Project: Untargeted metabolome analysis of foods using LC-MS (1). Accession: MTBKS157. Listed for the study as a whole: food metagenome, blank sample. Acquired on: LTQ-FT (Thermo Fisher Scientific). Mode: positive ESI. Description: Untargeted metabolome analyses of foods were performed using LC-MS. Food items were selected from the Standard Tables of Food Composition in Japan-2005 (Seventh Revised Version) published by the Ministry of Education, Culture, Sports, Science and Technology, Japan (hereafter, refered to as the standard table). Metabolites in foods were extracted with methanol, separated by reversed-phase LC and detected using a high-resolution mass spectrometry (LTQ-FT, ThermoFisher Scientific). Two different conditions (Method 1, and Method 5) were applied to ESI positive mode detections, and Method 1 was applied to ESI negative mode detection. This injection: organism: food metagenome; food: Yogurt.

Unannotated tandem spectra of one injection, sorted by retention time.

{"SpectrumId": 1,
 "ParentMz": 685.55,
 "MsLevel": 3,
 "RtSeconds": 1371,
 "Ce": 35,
 "mzs": [212.004, 367.437, 451.357, 458.227, 543.414, 544.474, 555.562, 563.075, 571.398, 589.486, 595.631, 607.417, 614.503, 632.347, 643.638, 657.586, 667.445, 668.392],
 "intensities": [12, 14, 26, 54, 13, 9, 10, 12, 39, 9, 12, 30, 38, 7, 8, 100, 10, 34]}

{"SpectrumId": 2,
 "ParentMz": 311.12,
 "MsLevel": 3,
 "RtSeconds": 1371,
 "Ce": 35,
 "mzs": [120.111, 241.663, 245.589, 257.066, 258.452, 270.898, 276.963, 279.180, 283.689, 285.969, 290.324, 295.474, 299.948, 302.447, 304.281],
 "intensities": [3, 2, 3, 3, 2, 4, 4, 9, 8, 3, 4, 10, 100, 47, 11]}

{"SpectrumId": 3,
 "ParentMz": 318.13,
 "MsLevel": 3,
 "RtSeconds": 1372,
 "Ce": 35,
 "mzs": [122.180, 246.405, 258.277, 277.381, 279.053, 285.765, 287.392, 299.821, 302.827, 311.139],
 "intensities": [13, 24, 15, 7, 83, 100, 36, 31, 40, 65]}

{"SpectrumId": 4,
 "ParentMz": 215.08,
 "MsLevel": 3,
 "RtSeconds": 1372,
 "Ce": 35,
 "mzs": [187.083],
 "intensities": [100]}

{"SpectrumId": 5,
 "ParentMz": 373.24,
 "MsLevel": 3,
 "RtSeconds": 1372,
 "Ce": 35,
 "mzs": [132.180, 159.064, 187.084, 215.074, 329.339, 337.691],
 "intensities": [20, 100, 26, 45, 24, 55]}

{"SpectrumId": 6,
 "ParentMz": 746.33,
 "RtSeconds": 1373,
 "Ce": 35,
 "mzs": [301.145, 318.162, 388.407, 428.501, 429.212, 446.204, 464.315, 480.344, 481.401, 488.291, 498.283, 499.227, 516.341, 545.639, 682.291, 710.853, 728.334, 729.595],
 "intensities": [5, 6, 3, 9, 6, 7, 3, 6, 13, 2, 25, 48, 100, 3, 5, 5, 79, 3]}

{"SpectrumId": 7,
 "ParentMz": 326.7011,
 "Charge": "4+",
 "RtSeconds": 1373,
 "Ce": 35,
 "mzs": [270.267, 299.952, 306.739, 311.193, 313.792, 315.979, 318.334, 359.359, 363.196, 368.715, 374.833, 380.904, 386.814, 392.854, 396.037, 397.056, 429.897, 461.067],
 "intensities": [6, 7, 18, 100, 6, 10, 52, 7, 7, 12, 18, 17, 22, 36, 16, 10, 9, 14]}

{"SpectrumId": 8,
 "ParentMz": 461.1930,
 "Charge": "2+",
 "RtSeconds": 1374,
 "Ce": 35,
 "mzs": [377.887, 403.528, 412.468, 452.364, 554.612, 766.412],
 "intensities": [3, 15, 100, 5, 2, 3]}

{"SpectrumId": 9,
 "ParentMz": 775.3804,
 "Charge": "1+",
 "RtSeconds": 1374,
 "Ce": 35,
 "mzs": [428.188, 429.488, 491.402, 513.111, 523.245, 524.122, 531.455, 532.279, 541.324, 542.299, 559.215, 560.399, 561.472, 562.482, 712.165, 740.410, 757.505, 758.423],
 "intensities": [5, 8, 5, 4, 20, 12, 14, 19, 60, 100, 70, 85, 22, 20, 5, 6, 5, 9]}

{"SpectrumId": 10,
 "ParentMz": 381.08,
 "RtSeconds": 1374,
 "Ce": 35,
 "mzs": [157.132, 159.161, 185.202, 186.147, 203.259, 288.277, 298.988, 300.170, 308.072, 321.166, 325.069, 339.657, 363.354, 368.943],
 "intensities": [32, 10, 52, 28, 8, 25, 17, 81, 51, 24, 38, 100, 16, 17]}

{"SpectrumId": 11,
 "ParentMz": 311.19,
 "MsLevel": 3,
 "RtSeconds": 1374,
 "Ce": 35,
 "mzs": [112.145, 121.501, 248.083, 257.287, 270.191, 273.904, 281.146, 295.391, 298.636, 300.005, 301.270, 302.468, 303.533, 306.907],
 "intensities": [3, 2, 5, 6, 7, 11, 5, 22, 10, 100, 5, 39, 2, 19]}

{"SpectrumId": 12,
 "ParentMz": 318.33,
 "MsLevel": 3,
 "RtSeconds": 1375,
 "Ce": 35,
 "mzs": [180.653, 194.205, 256.719, 281.530, 282.719, 287.516, 290.674, 291.322, 302.413, 309.373],
 "intensities": [8, 18, 31, 32, 10, 10, 24, 36, 100, 58]}

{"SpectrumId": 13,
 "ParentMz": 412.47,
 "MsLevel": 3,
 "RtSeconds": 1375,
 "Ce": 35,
 "mzs": [156.017, 268.966, 270.171, 333.272, 334.494, 342.136, 342.972, 343.752, 347.835, 355.942, 376.267, 381.389, 389.543, 398.427, 399.235, 403.505],
 "intensities": [4, 2, 7, 3, 2, 6, 3, 4, 2, 23, 3, 2, 21, 4, 2, 100]}

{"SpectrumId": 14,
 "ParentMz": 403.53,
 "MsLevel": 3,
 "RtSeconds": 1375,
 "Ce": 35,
 "mzs": [178.109, 200.584, 225.875, 268.462, 309.601, 324.763, 325.384, 338.895, 346.881, 348.299, 359.414, 361.326, 380.268, 386.004, 389.515, 390.275, 394.242, 395.048],
 "intensities": [12, 6, 7, 3, 4, 46, 61, 10, 65, 7, 11, 12, 10, 27, 100, 4, 48, 13]}

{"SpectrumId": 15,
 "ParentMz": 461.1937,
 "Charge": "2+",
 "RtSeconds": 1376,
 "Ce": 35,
 "mzs": [403.346, 412.428, 452.254, 766.458],
 "intensities": [9, 100, 3, 2]}

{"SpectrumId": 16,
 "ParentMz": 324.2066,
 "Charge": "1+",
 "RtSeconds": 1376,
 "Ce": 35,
 "mzs": [268.215],
 "intensities": [100]}

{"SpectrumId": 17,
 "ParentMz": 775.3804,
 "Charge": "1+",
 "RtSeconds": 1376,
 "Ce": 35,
 "mzs": [459.408, 470.096, 491.494, 514.301, 523.500, 524.264, 531.512, 541.369, 542.335, 559.269, 560.310, 561.270, 656.392, 669.033, 740.232, 740.864, 757.465, 758.497],
 "intensities": [5, 5, 6, 14, 10, 8, 13, 52, 100, 96, 100, 11, 8, 5, 6, 7, 12, 13]}

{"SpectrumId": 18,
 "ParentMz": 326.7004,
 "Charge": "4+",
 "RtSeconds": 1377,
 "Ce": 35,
 "mzs": [270.153, 299.928, 302.245, 306.857, 311.210, 312.207, 315.639, 318.323, 359.721, 369.111, 374.936, 377.599, 380.756, 386.957, 392.893, 396.027, 396.892, 460.971],
 "intensities": [12, 17, 5, 16, 100, 5, 22, 47, 5, 5, 27, 5, 8, 17, 48, 8, 9, 10]}

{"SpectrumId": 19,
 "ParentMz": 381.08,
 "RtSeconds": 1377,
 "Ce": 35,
 "mzs": [157.184, 175.066, 184.887, 186.080, 187.068, 201.127, 281.307, 284.056, 288.118, 288.804, 294.009, 300.260, 314.907, 357.069, 358.995, 363.075, 365.790, 369.139],
 "intensities": [16, 31, 100, 54, 18, 23, 27, 34, 67, 28, 24, 16, 35, 15, 12, 22, 20, 27]}

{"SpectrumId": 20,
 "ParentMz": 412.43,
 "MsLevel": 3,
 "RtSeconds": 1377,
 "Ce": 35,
 "mzs": [156.129, 225.084, 268.672, 270.142, 334.010, 343.811, 348.024, 355.590, 358.827, 389.384, 394.590, 398.342, 398.991, 403.436, 404.377],
 "intensities": [9, 2, 3, 14, 4, 12, 7, 11, 4, 19, 13, 15, 5, 100, 9]}

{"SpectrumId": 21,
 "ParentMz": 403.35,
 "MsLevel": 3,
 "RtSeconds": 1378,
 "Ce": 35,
 "mzs": [222.184, 224.044, 251.273, 270.230, 338.268, 346.858, 350.275, 359.432, 389.347, 394.595, 395.288],
 "intensities": [8, 11, 3, 6, 6, 52, 13, 3, 100, 64, 5]}

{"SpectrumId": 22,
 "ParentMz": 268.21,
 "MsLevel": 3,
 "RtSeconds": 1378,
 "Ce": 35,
 "mzs": [212.071, 252.210],
 "intensities": [100, 4]}

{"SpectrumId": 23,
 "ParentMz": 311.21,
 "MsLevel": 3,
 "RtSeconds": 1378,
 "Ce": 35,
 "mzs": [103.131, 120.019, 195.140, 257.186, 260.335, 262.498, 270.422, 283.351, 299.890, 302.390, 306.435],
 "intensities": [11, 7, 5, 7, 3, 10, 3, 4, 100, 52, 10]}

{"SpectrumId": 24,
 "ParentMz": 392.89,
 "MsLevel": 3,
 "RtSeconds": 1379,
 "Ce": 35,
 "mzs": [128.960, 289.035, 294.247, 311.820, 321.176, 324.464, 332.863, 337.730, 343.654, 359.582, 366.382, 371.361],
 "intensities": [38, 13, 43, 59, 85, 100, 27, 17, 47, 30, 54, 14]}

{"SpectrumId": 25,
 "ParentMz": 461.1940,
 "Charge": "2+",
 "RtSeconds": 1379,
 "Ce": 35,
 "mzs": [377.806, 403.459, 412.471, 452.472],
 "intensities": [3, 7, 100, 2]}

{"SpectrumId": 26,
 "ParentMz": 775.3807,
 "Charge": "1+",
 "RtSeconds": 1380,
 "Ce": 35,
 "mzs": [345.112, 413.132, 478.161, 490.026, 523.308, 524.357, 531.501, 532.341, 541.338, 542.339, 559.263, 560.380, 561.385, 562.305, 656.560, 657.461, 757.371, 758.418],
 "intensities": [6, 4, 4, 4, 18, 13, 7, 4, 100, 51, 98, 57, 8, 7, 7, 6, 5, 11]}

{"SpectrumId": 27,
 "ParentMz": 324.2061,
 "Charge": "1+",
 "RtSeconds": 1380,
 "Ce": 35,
 "mzs": [212.190, 268.132],
 "intensities": [3, 100]}

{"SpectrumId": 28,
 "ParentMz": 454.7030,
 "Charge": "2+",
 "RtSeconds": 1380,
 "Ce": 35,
 "mzs": [340.141, 383.998, 385.042, 402.049, 403.144, 413.860, 423.027, 436.627, 437.289, 445.129, 445.780, 446.400, 505.291, 506.335, 551.284, 596.460, 705.373, 743.332],
 "intensities": [8, 7, 5, 16, 4, 11, 5, 14, 21, 69, 100, 15, 21, 7, 18, 5, 4, 16]}

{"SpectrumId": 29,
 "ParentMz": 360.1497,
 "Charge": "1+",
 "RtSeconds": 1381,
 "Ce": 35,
 "mzs": [159.970, 163.036, 184.985, 186.172, 213.027, 224.785, 278.896, 306.841, 311.776, 319.012, 324.720, 341.973, 342.986, 346.733, 350.684, 351.660, 353.964],
 "intensities": [3, 4, 7, 2, 29, 2, 4, 13, 2, 3, 13, 16, 100, 4, 14, 4, 8]}

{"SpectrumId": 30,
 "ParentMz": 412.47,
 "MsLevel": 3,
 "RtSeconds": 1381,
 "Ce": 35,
 "mzs": [156.087, 270.132, 333.183, 334.046, 342.457, 343.842, 347.788, 355.723, 380.980, 389.284, 394.612, 398.401, 403.501, 404.451],
 "intensities": [4, 8, 6, 3, 3, 6, 5, 14, 2, 20, 7, 13, 100, 4]}

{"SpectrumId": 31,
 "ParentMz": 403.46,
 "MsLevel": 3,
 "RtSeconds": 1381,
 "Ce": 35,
 "mzs": [233.224, 252.176, 278.660, 332.903, 334.809, 339.158, 346.943, 360.850, 380.841, 389.644],
 "intensities": [13, 9, 27, 26, 12, 65, 23, 70, 48, 100]}

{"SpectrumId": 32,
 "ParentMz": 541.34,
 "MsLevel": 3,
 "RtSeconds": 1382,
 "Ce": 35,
 "mzs": [196.583, 274.107, 288.138, 331.248, 452.277, 453.133, 457.310, 470.112, 487.200, 488.527, 495.303, 496.559, 505.279, 506.244, 513.503, 514.690, 523.344, 524.490],
 "intensities": [7, 17, 5, 7, 23, 11, 7, 16, 9, 7, 18, 22, 27, 14, 5, 14, 100, 15]}

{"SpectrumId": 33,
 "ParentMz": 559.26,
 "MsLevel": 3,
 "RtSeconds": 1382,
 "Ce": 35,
 "mzs": [153.865, 345.391, 505.159, 506.096, 541.368],
 "intensities": [9, 18, 8, 6, 100]}

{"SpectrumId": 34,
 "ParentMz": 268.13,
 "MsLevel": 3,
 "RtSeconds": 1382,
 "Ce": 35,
 "mzs": [212.034, 252.175],
 "intensities": [100, 6]}

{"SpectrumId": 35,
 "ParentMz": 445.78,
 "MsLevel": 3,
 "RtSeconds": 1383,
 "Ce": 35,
 "mzs": [294.466, 295.201, 312.230, 332.657, 340.060, 358.083, 372.357, 384.510, 385.342, 402.550, 404.678, 405.422, 406.326, 413.931, 423.290, 428.258, 437.030, 438.001],
 "intensities": [9, 13, 13, 6, 24, 4, 12, 8, 4, 8, 6, 8, 7, 49, 27, 7, 100, 5]}

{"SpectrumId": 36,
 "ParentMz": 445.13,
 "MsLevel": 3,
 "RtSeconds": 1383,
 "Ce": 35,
 "mzs": [148.188, 253.994, 295.146, 312.151, 316.394, 340.076, 344.834, 349.967, 372.446, 384.200, 403.840, 405.326, 413.834, 423.350, 427.476, 428.186, 435.979, 436.801],
 "intensities": [8, 16, 16, 16, 8, 8, 28, 15, 20, 58, 7, 11, 100, 14, 16, 16, 59, 63]}

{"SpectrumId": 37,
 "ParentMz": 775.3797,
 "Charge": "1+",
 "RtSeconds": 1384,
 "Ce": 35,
 "mzs": [217.194, 345.241, 357.035, 413.839, 470.105, 516.435, 523.051, 524.259, 532.308, 541.258, 542.278, 559.349, 560.299, 561.041, 562.567, 630.576, 656.275, 758.421],
 "intensities": [5, 8, 6, 6, 12, 5, 7, 35, 15, 55, 66, 73, 100, 8, 5, 7, 6, 7]}

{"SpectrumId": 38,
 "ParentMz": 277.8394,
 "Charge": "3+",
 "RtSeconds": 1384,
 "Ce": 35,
 "mzs": [173.104, 201.020, 271.976, 316.357, 373.039],
 "intensities": [11, 11, 12, 100, 3]}

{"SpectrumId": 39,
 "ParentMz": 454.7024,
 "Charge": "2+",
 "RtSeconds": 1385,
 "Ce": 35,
 "mzs": [147.984, 295.055, 340.023, 384.183, 385.423, 402.321, 414.042, 423.287, 437.121, 445.142, 445.805, 446.485, 505.456, 506.451, 551.413, 552.383, 596.514, 743.645],
 "intensities": [4, 8, 6, 5, 7, 4, 19, 6, 16, 15, 100, 5, 10, 4, 18, 4, 4, 12]}

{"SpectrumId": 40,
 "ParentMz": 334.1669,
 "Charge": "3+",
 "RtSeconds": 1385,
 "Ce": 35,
 "mzs": [142.940, 191.144, 219.021, 309.797, 312.825, 318.481, 319.196, 322.608, 374.215, 383.154, 391.972, 418.987, 427.979, 436.711, 448.601, 457.515, 483.265, 492.521],
 "intensities": [4, 7, 7, 4, 4, 20, 38, 31, 4, 19, 100, 5, 24, 14, 10, 43, 4, 39]}

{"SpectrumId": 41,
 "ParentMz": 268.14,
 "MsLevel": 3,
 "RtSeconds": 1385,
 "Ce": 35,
 "mzs": [212.175, 225.617, 252.179],
 "intensities": [100, 2, 12]}

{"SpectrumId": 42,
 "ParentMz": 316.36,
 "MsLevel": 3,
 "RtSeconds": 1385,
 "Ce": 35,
 "mzs": [129.064, 130.071, 147.116, 148.100, 225.934, 241.195, 258.190, 265.766, 289.907, 294.255, 294.867, 298.501, 299.280, 307.691, 308.363, 311.085],
 "intensities": [12, 5, 6, 2, 9, 9, 36, 3, 20, 21, 3, 72, 9, 100, 16, 3]}

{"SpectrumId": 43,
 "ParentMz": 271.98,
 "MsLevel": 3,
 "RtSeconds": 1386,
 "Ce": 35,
 "mzs": [83.962, 129.125, 130.188, 133.165, 147.004, 168.920, 222.948, 226.096, 227.039, 245.565, 253.617, 260.286, 262.422, 263.120, 266.234],
 "intensities": [11, 5, 3, 12, 3, 3, 5, 13, 7, 3, 16, 100, 19, 19, 32]}

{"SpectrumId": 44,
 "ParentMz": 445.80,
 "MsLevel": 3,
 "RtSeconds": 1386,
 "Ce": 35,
 "mzs": [148.180, 185.078, 242.816, 295.227, 312.231, 333.118, 340.034, 372.174, 385.105, 390.447, 401.829, 405.283, 413.802, 414.446, 423.093, 428.392, 436.752, 437.386],
 "intensities": [7, 8, 7, 27, 34, 12, 20, 20, 29, 9, 9, 21, 73, 17, 37, 25, 100, 40]}

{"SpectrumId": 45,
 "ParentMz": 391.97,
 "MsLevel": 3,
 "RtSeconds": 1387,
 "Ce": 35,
 "mzs": [129.111, 147.021, 191.141, 218.055, 283.187, 298.227, 319.418, 354.916, 360.172, 374.486, 378.459, 379.279, 383.258, 384.123],
 "intensities": [6, 5, 8, 5, 4, 3, 3, 6, 5, 9, 4, 3, 100, 5]}

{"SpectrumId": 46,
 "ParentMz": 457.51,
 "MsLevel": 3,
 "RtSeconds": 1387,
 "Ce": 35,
 "mzs": [130.956, 146.955, 184.135, 215.035, 260.337, 308.101, 355.178, 356.489, 370.297, 389.382, 390.068, 392.245, 393.638, 405.167, 407.223, 434.070, 440.508, 448.908],
 "intensities": [4, 5, 8, 21, 23, 6, 32, 6, 12, 25, 4, 34, 8, 6, 7, 7, 6, 100]}

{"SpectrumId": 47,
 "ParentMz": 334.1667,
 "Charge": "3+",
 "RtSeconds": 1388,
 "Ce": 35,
 "mzs": [143.125, 191.042, 219.079, 313.316, 318.668, 319.397, 322.573, 373.854, 383.219, 391.945, 392.835, 413.883, 427.792, 428.416, 436.786, 448.564, 457.497, 492.573],
 "intensities": [7, 12, 6, 7, 36, 20, 29, 6, 25, 100, 6, 5, 21, 10, 15, 9, 54, 35]}

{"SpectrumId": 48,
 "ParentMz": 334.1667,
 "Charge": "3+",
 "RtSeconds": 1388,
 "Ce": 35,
 "mzs": [191.011, 219.006, 309.896, 318.439, 319.168, 322.722, 328.477, 383.177, 383.965, 392.020, 418.955, 428.002, 428.919, 436.877, 457.307, 458.008, 483.438, 492.436],
 "intensities": [9, 10, 7, 15, 49, 37, 6, 14, 8, 100, 6, 25, 6, 19, 38, 17, 6, 37]}

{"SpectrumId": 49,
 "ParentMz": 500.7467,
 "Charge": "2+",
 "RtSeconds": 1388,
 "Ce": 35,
 "mzs": [355.339, 383.301, 392.017, 427.758, 457.396, 474.417, 476.379, 492.211, 525.413, 636.465, 646.590, 654.447, 655.535, 782.521, 783.525, 784.612, 854.487, 855.469],
 "intensities": [14, 18, 100, 27, 12, 10, 10, 43, 21, 28, 16, 43, 12, 44, 39, 10, 33, 15]}

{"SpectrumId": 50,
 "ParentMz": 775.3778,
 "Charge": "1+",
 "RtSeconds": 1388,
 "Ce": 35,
 "mzs": [345.061, 452.096, 470.204, 490.262, 513.382, 523.312, 530.424, 531.478, 541.320, 559.364, 561.311, 611.547, 629.304, 656.315, 711.334, 739.423, 756.895, 757.508],
 "intensities": [4, 4, 4, 5, 4, 16, 3, 6, 84, 100, 13, 3, 3, 2, 2, 3, 3, 12]}

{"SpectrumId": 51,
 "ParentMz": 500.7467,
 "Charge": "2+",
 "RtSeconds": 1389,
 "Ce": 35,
 "mzs": [355.235, 383.267, 391.978, 427.962, 458.094, 476.332, 491.820, 492.526, 525.397, 636.505, 646.408, 654.385, 655.479, 782.487, 783.486, 784.450, 854.513, 855.527],
 "intensities": [16, 12, 100, 29, 13, 12, 20, 30, 27, 20, 15, 43, 16, 38, 44, 11, 32, 10]}

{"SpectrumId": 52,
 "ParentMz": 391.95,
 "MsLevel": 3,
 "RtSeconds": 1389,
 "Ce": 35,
 "mzs": [129.170, 147.124, 201.058, 218.064, 258.262, 318.940, 327.705, 355.233, 369.277, 374.033, 378.281, 383.302, 383.923],
 "intensities": [4, 3, 2, 7, 2, 8, 4, 5, 4, 6, 10, 100, 17]}

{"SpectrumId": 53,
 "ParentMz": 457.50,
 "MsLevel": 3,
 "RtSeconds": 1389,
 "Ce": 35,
 "mzs": [147.212, 149.138, 195.064, 218.049, 243.372, 260.155, 261.194, 310.193, 355.218, 370.353, 384.843, 389.312, 392.029, 405.242, 405.880, 415.884, 439.700, 448.570],
 "intensities": [9, 9, 6, 11, 15, 37, 7, 7, 30, 6, 7, 23, 51, 68, 9, 11, 17, 100]}

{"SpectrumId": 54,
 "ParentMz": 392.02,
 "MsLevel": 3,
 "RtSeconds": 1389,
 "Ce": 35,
 "mzs": [128.935, 129.933, 147.041, 201.250, 218.107, 318.758, 355.314, 365.756, 369.203, 374.041, 378.303, 382.794, 383.488, 384.441],
 "intensities": [4, 4, 5, 3, 2, 2, 4, 3, 6, 5, 8, 10, 100, 2]}

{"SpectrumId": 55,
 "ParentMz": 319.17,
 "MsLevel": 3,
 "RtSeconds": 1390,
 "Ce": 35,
 "mzs": [130.196, 142.972, 147.148, 191.146, 201.017, 218.916, 238.391, 258.185, 269.889, 275.481, 283.173, 291.520, 300.851, 302.307, 303.826, 307.460, 312.956],
 "intensities": [6, 7, 2, 3, 6, 31, 4, 4, 5, 22, 33, 78, 19, 26, 100, 7, 62]}

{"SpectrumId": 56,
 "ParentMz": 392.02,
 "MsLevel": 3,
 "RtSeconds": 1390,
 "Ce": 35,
 "mzs": [129.106, 142.947, 201.219, 217.975, 219.288, 241.058, 274.591, 360.143, 374.396, 378.280, 383.288, 384.018],
 "intensities": [3, 3, 5, 8, 4, 3, 2, 3, 7, 3, 100, 11]}

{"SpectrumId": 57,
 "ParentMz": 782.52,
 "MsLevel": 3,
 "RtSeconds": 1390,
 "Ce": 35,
 "mzs": [354.317, 379.284, 436.395, 437.299, 440.086, 448.518, 452.484, 525.262, 565.234, 608.523, 618.558, 619.591, 636.588, 654.774, 670.318, 747.273, 764.503, 765.503],
 "intensities": [16, 28, 16, 19, 43, 21, 17, 100, 45, 21, 49, 35, 87, 41, 27, 26, 58, 53]}

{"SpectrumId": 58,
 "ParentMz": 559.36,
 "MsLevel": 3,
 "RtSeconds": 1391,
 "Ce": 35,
 "mzs": [313.113, 345.637, 387.357, 412.091, 428.160, 430.270, 452.106, 522.963, 531.421, 541.362],
 "intensities": [4, 8, 6, 3, 3, 3, 2, 5, 3, 100]}

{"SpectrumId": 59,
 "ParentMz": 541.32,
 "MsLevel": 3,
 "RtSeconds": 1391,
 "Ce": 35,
 "mzs": [216.356, 327.357, 345.135, 355.184, 357.114, 394.277, 397.595, 410.303, 413.357, 422.299, 452.211, 470.102, 478.088, 495.529, 505.396, 506.253, 513.439, 523.330],
 "intensities": [2, 3, 4, 6, 5, 4, 2, 4, 2, 5, 11, 5, 11, 15, 12, 4, 17, 100]}

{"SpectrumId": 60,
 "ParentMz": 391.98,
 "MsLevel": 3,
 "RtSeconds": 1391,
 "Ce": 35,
 "mzs": [146.892, 191.295, 274.590, 298.149, 318.888, 327.790, 355.197, 373.907, 383.472],
 "intensities": [3, 3, 3, 4, 5, 4, 6, 9, 100]}

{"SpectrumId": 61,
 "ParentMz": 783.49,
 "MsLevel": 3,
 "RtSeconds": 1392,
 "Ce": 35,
 "mzs": [392.385, 411.115, 472.422, 526.460, 548.322, 554.322, 565.577, 595.149, 613.296, 636.587, 637.526, 646.614, 698.076, 737.449, 747.487, 755.480, 765.542, 766.738],
 "intensities": [21, 11, 8, 21, 16, 12, 52, 9, 12, 18, 21, 11, 10, 12, 36, 46, 100, 15]}

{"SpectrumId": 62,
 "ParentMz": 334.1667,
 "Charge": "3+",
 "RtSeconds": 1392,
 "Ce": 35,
 "mzs": [143.129, 191.124, 219.086, 238.636, 309.965, 312.745, 313.427, 319.017, 319.662, 322.698, 383.199, 391.962, 427.961, 436.806, 448.678, 457.458, 483.496, 492.479],
 "intensities": [7, 9, 6, 5, 6, 7, 5, 52, 6, 39, 13, 100, 40, 18, 6, 50, 9, 46]}

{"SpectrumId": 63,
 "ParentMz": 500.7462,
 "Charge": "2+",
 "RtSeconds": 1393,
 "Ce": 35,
 "mzs": [355.268, 383.185, 391.974, 428.017, 437.044, 457.629, 474.622, 476.377, 492.078, 525.456, 636.544, 646.443, 654.359, 655.492, 782.500, 783.532, 854.565, 855.622],
 "intensities": [21, 10, 100, 24, 10, 13, 8, 15, 50, 23, 22, 18, 40, 13, 42, 57, 27, 15]}

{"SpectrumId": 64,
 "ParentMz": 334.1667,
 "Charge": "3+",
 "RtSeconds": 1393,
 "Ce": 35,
 "mzs": [143.046, 191.027, 219.047, 313.104, 318.716, 319.376, 322.746, 328.420, 383.226, 391.808, 392.435, 427.902, 436.755, 437.521, 448.621, 457.471, 492.304, 493.019],
 "intensities": [11, 12, 14, 10, 47, 47, 56, 14, 27, 100, 58, 42, 21, 8, 14, 76, 49, 28]}

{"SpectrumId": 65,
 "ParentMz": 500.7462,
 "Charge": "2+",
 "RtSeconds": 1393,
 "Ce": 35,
 "mzs": [218.109, 355.299, 383.248, 392.011, 392.879, 428.003, 476.320, 492.110, 525.399, 636.319, 646.379, 654.363, 655.456, 782.604, 783.483, 784.462, 854.473, 855.535],
 "intensities": [12, 22, 11, 100, 14, 25, 15, 50, 21, 24, 14, 46, 16, 48, 48, 22, 39, 15]}

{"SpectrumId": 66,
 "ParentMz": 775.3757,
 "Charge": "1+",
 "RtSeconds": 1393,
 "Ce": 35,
 "mzs": [345.192, 451.899, 470.427, 487.596, 490.295, 512.443, 513.326, 514.340, 523.261, 530.049, 531.404, 541.371, 559.273, 561.379, 611.379, 656.262, 739.438, 757.380],
 "intensities": [3, 3, 5, 3, 4, 4, 5, 4, 16, 3, 3, 95, 100, 18, 4, 3, 4, 14]}

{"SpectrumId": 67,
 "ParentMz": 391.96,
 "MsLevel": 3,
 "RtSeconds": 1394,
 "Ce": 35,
 "mzs": [147.111, 190.929, 218.308, 319.111, 327.755, 355.295, 375.058, 378.306, 379.383, 382.850, 383.512],
 "intensities": [5, 2, 5, 4, 3, 3, 5, 3, 2, 17, 100]}

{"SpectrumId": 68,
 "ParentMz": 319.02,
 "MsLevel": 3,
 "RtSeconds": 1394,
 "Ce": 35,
 "mzs": [112.052, 130.047, 191.079, 192.082, 218.170, 218.989, 226.158, 238.627, 275.536, 289.185, 291.302, 296.241, 299.152, 300.913, 303.420, 304.258, 307.714, 312.948],
 "intensities": [5, 10, 17, 5, 15, 3, 5, 9, 48, 12, 100, 6, 21, 14, 42, 4, 6, 77]}

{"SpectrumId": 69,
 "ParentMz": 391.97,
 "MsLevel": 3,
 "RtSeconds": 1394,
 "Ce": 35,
 "mzs": [129.009, 146.851, 218.195, 240.694, 319.227, 355.412, 374.661, 378.382, 383.359, 384.614],
 "intensities": [5, 3, 4, 3, 2, 3, 7, 3, 100, 3]}

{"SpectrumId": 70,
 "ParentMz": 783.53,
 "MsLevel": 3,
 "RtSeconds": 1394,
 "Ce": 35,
 "mzs": [437.443, 547.332, 565.442, 609.543, 619.546, 620.265, 628.449, 637.106, 637.734, 646.594, 652.481, 654.414, 655.541, 747.767, 748.518, 755.445, 765.522, 766.470],
 "intensities": [5, 12, 23, 5, 5, 7, 12, 14, 8, 18, 8, 9, 10, 9, 5, 14, 100, 20]}

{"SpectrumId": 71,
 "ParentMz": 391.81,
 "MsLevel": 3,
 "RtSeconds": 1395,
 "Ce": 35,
 "mzs": [129.063, 130.031, 147.026, 218.165, 240.267, 283.106, 318.980, 328.179, 355.115, 369.662, 374.172, 378.299, 383.246, 383.894],
 "intensities": [4, 5, 5, 7, 4, 5, 2, 2, 6, 4, 3, 9, 100, 37]}

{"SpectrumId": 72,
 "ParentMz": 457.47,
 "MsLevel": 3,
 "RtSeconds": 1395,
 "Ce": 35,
 "mzs": [209.194, 215.148, 218.268, 260.097, 312.218, 355.264, 356.254, 382.941, 384.053, 389.413, 390.730, 392.106, 393.809, 430.926, 431.779, 432.439, 439.956, 448.867],
 "intensities": [10, 23, 37, 55, 8, 50, 16, 33, 15, 25, 10, 40, 18, 19, 27, 24, 74, 100]}

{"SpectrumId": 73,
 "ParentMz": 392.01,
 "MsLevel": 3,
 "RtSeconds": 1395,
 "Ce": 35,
 "mzs": [129.107, 190.238, 201.150, 217.911, 305.065, 309.091, 355.353, 361.120, 363.770, 374.061, 378.256, 383.229, 384.067],
 "intensities": [4, 4, 3, 3, 3, 2, 5, 8, 4, 12, 4, 100, 26]}

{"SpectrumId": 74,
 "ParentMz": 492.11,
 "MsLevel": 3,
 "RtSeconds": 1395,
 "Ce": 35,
 "mzs": [308.159, 355.207, 365.363, 374.477, 383.308, 397.917, 405.383, 410.479, 419.327, 420.334, 440.386, 453.979, 458.774, 462.950, 466.179, 475.183, 478.401, 483.432],
 "intensities": [6, 7, 21, 17, 28, 23, 15, 43, 9, 32, 6, 29, 26, 10, 24, 24, 33, 100]}
